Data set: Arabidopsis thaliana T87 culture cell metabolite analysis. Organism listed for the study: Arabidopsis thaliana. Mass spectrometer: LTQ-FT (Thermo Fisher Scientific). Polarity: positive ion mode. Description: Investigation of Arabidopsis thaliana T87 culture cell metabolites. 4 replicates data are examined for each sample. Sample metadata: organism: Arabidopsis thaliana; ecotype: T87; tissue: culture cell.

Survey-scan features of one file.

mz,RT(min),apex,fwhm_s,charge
869.244,31.60,4.5e4,17,-
944.570,31.73,5.2e4,10,-
944.526,31.78,5.3e4,15,-
944.656,31.81,3.9e4,10,-
1034.909,31.86,5.4e4,15,-
905.377,31.95,4.7e4,13,-
945.526,31.96,3.3e4,6,-
987.502,31.98,4.6e4,4,-
1143.526,31.98,3.7e4,9,-
944.917,31.98,3.6e4,6,-
835.964,32.05,5.0e4,11,-
869.444,32.07,4.6e4,12,-
1034.526,32.10,4.1e4,16,-
1143.373,32.13,4.9e4,6,-
987.915,32.14,3.8e4,7,-
987.688,32.25,4.1e4,5,-
987.456,32.27,4.9e4,16,-
869.123,32.28,5.0e4,5,-
249.206,32.33,4.5e4,91,-
987.822,32.34,4.6e4,14,-
1034.860,32.36,3.6e4,9,-
835.965,32.42,3.9e4,12,-
835.851,32.46,4.6e4,9,-
869.284,32.48,5.2e4,21,-
1086.205,32.48,4.6e4,5,-
804.928,32.59,3.3e4,5,-
905.421,32.60,5.3e4,5,-
835.925,32.63,4.1e4,7,-
1034.482,32.65,3.9e4,10,-
1038.389,32.66,4.0e4,5,-
1034.670,32.72,5.4e4,23,-
1034.432,32.75,4.7e4,12,-
989.593,32.75,3.1e4,12,-
944.699,32.75,2.6e4,5,-
1143.371,32.77,4.9e4,23,-
1086.401,32.77,4.3e4,14,-
944.568,32.78,4.6e4,7,-
944.787,32.80,4.4e4,5,-
1086.204,32.81,4.0e4,5,-
944.655,32.83,4.1e4,9,-
